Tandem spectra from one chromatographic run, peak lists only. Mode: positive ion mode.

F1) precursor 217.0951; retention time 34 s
m/z,height
205.025,49
187.022,72
184.108,42
179.065,100
172.956,44
170.128,58
148.072,47
114.054,42
95.080,81

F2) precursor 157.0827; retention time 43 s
m/z,height
157.083,100
152.992,8
144.014,6
143.029,8
139.077,7
133.983,12
116.977,7
115.967,9
105.949,6
97.065,7

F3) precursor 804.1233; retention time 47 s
m/z,height
665.018,8
644.029,13
622.039,13
495.990,11
486.984,9
420.790,12
301.360,8
272.897,8
183.098,100
165.085,11

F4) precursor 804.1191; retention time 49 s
m/z,height
644.034,11
644.002,8
622.023,7
524.923,7
516.916,7
511.508,7
357.069,7
184.101,13
183.101,100
181.084,25

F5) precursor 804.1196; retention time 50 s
m/z,height
766.923,5
644.003,11
534.501,5
393.023,5
356.384,4
255.126,5
235.055,5
184.105,13
183.100,100
181.082,7

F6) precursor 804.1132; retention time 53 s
m/z,height
644.013,17
184.102,10
183.099,100
181.082,12

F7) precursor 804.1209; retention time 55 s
m/z,height
645.018,4
644.007,15
511.228,5
411.780,5
336.965,5
333.944,6
184.104,20
183.099,100
181.083,25

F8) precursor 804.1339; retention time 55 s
m/z,height
644.028,12
550.426,6
457.064,7
388.437,9
325.995,6
185.092,7
184.103,18
183.100,100
182.088,8
181.081,16

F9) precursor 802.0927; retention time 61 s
m/z,height
641.995,8
539.354,9
415.040,8
394.920,10
352.400,11
256.050,8
185.048,11
183.097,38
182.088,12
181.084,100

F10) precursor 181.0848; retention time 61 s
m/z,height
181.084,100
178.122,5
159.966,9
144.013,6
138.056,7
99.044,7

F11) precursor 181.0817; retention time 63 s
m/z,height
181.083,100
159.964,10
150.961,8
129.960,5

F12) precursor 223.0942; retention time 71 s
m/z,height
223.092,100
211.020,8
210.086,7
199.070,8
189.043,7
186.096,9
181.013,8
180.962,8
176.976,7
123.115,6

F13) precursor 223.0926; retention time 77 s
m/z,height
223.094,100
216.983,6
166.933,9
112.078,6

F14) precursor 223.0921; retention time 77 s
m/z,height
223.093,100
205.088,9
170.992,9
163.078,7
154.091,9
145.062,8

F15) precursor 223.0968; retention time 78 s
m/z,height
223.093,100
219.013,5
205.082,7
182.970,5
180.945,4
177.044,5
164.077,7
154.941,6
121.067,6
112.950,6

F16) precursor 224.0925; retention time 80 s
m/z,height
207.142,74
207.103,83
201.979,71
184.971,51
165.017,100

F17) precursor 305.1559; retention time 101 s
m/z,height
305.156,100
303.044,14
255.103,9
236.078,6
217.951,7
207.002,9
190.127,6
138.062,7
137.058,10
99.984,8

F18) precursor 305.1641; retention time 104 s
m/z,height
274.071,31
273.105,23
263.026,24
243.058,29
205.026,26
190.999,24
170.987,21
139.032,23
138.060,34
137.060,100

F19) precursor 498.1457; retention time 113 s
m/z,height
498.146,64
271.085,43
268.069,40
257.063,45
247.132,40
239.063,39
232.060,35
197.070,40
186.091,35
185.080,100

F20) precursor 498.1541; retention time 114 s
m/z,height
498.156,40
444.018,22
336.031,23
309.130,21
291.011,22
209.081,31
185.081,100
161.033,24
153.056,22
126.069,24

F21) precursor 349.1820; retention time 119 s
m/z,height
349.182,83
311.134,17
285.950,11
225.089,19
219.121,14
211.080,12
185.079,100
183.093,15
153.051,22
125.060,20

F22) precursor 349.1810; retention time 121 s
m/z,height
349.183,100
288.107,7
261.913,7
220.085,8
220.016,7
211.074,31
209.076,11
185.082,59
154.064,15
153.053,19

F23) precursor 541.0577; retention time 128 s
m/z,height
459.982,9
355.908,10
306.030,10
272.034,35
271.031,88
269.965,15
256.999,11
156.039,10
156.011,100
155.825,9

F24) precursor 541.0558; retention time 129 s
m/z,height
427.027,5
406.655,5
404.925,7
363.009,6
273.031,14
272.035,13
271.032,100
269.136,9
159.010,5
156.011,42

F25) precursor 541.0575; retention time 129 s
m/z,height
299.159,4
273.029,13
272.035,10
271.033,100
269.134,12
156.012,48

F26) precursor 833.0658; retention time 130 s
m/z,height
700.354,8
565.026,13
563.029,8
562.963,8
424.460,7
369.922,12
332.993,7
295.014,9
294.009,20
293.015,100

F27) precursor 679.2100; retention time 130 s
m/z,height
544.648,5
523.468,5
504.471,6
414.176,6
411.201,11
410.186,24
409.184,100
382.134,5
345.001,12
271.031,17

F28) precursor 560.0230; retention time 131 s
m/z,height
474.580,7
425.028,8
345.004,9
344.964,8
311.023,9
294.020,13
293.014,100
291.127,11
291.078,8
280.963,7

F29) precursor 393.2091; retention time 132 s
m/z,height
393.211,100
391.001,4
363.016,11
345.000,8
333.051,4
291.118,8
277.058,4
261.175,4
155.069,5
116.027,4

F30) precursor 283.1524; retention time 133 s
m/z,height
283.150,100
281.154,13
267.150,6
265.143,7
262.951,6
260.996,7
201.246,13
89.068,9
86.095,6
85.101,7
